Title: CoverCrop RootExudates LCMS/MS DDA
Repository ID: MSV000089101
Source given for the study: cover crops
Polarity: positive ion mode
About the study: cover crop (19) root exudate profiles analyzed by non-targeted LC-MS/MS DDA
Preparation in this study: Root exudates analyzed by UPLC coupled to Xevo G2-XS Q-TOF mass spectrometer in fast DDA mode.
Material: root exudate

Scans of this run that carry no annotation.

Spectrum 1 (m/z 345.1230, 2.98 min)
<mz>345.124 335.218 327.241 301.145 263.126 263.102 238.004 233.128 228.127 228.004 197.119 193.089 190.064 189.014 186.085 184.072 166.122 166.032 156.964 152.058 149.038 140.964 134.069 133.082 127.958 127.063 120.048 103.058</mz>
<I>63 29 34 54 100 45 34 30 28 46 29 45 39 34 33 28 28 29 29 29 35 46 30 77 63 52 33 35</I>

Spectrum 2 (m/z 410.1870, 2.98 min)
<mz>393.209 364.214 338.172 323.998 312.367 308.191 300.123 285.123 279.138 275.011 272.109 264.117 263.028 262.971 258.068 256.202 251.072 250.113 245.092 218.992 210.072 207.075 194.996 179.051 176.123 169.013 147.083 70.067</mz>
<I>90 30 34 29 75 32 30 64 41 33 36 37 38 30 29 27 100 97 55 29 29 30 34 44 27 40 27 30</I>

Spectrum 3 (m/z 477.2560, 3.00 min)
<mz>459.273 401.089 374.193 345.067 269.128 233.117 232.126 232.115 229.163 229.053 228.165 228.151 214.111 170.101 169.098 168.096 168.086 131.052 128.072</mz>
<I>8 7 5 5 6 5 33 6 9 8 34 8 41 12 100 42 48 4 9</I>

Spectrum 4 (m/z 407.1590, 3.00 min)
<mz>390.162 376.119 371.062 362.195 362.153 280.174 280.164 274.077 272.115 263.143 263.133 260.091 253.082 253.068 247.043 243.131 235.870 233.108 232.110 225.183 221.097 210.082 209.135 171.061 126.058 120.089 112.108 83.089</mz>
<I>100 32 32 33 37 23 39 26 23 53 53 27 24 27 51 31 29 77 43 43 26 23 35 27 24 26 24 23</I>

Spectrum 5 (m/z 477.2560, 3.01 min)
<mz>459.264 320.092 316.028 232.119 229.162 228.160 214.120 214.110 170.096 169.096 168.089 128.088 128.074 128.064 112.080 111.054 110.062</mz>
<I>7 7 5 15 6 26 6 13 8 86 100 7 8 4 5 6 4</I>

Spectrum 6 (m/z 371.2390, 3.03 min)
<mz>337.049 295.052 281.148 281.058 265.125 255.117 242.168 228.170 228.002 227.183 227.175 225.126 224.125 210.154 208.067 206.130 206.113 179.128 149.034 139.074 131.120 117.135 115.087 114.096 112.983 100.113 100.072 97.086</mz>
<I>11 8 8 7 10 9 6 24 7 26 46 10 9 12 7 11 7 7 7 15 13 7 7 100 6 10 11 8</I>

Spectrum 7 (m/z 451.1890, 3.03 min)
<mz>449.207 433.992 415.118 415.052 406.240 388.083 374.827 371.174 358.176 337.208 331.176 316.180 303.096 289.104 289.085 288.082 265.056 263.063 250.941 244.061 235.165 217.088 214.128 211.064 204.180 164.072 152.026 98.981</mz>
<I>29 32 35 29 31 47 32 37 40 100 56 35 37 37 29 29 31 35 49 44 54 41 53 38 34 87 31 35</I>

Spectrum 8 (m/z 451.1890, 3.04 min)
<mz>444.996 434.265 434.172 434.100 407.278 403.066 388.029 378.187 376.154 363.145 330.144 324.127 317.168 292.032 289.136 281.081 266.117 250.129 248.049 245.120 235.033 204.994 199.096 198.125 163.110 143.124 139.075 127.041</mz>
<I>35 54 30 30 31 35 42 36 32 36 35 46 88 30 37 100 32 27 64 36 46 27 41 43 37 28 30 32</I>

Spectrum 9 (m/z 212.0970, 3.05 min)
<mz>198.077 196.062 195.129 182.100 178.084 170.072 170.041 167.017 157.063 141.049 131.056 130.060 130.049 129.942 126.074 122.105 113.073 113.024 111.008 102.054 96.044 95.016 88.965 86.058 85.031 84.048 84.037 83.060</mz>
<I>6 5 12 7 5 9 5 5 7 5 6 21 100 5 6 14 6 6 10 7 6 8 13 6 61 39 11 5</I>

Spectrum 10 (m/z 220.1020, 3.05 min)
<mz>217.084 206.095 191.081 179.118 176.072 171.053 171.026 170.075 162.058 161.083 149.097 139.062 138.099 138.056 134.072 132.049 123.069 123.049 122.099 119.051 99.069 94.069 92.049 84.083 83.085 65.041</mz>
<I>6 5 6 4 4 5 4 4 4 6 5 6 13 100 7 6 6 6 6 4 5 7 5 4 6 7</I>

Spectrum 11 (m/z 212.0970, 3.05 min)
<mz>212.098 196.102 185.022 175.062 171.082 167.060 166.067 138.102 130.051 127.090 108.088 102.056 86.035 85.035 85.028</mz>
<I>6 5 4 7 7 9 5 5 100 4 4 21 10 11 39</I>

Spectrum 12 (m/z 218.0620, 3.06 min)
<mz>201.052 187.080 187.072 173.071 171.048 170.050 160.062 146.062 142.057 137.076 136.078</mz>
<I>12 14 16 4 5 100 10 6 7 4 7</I>
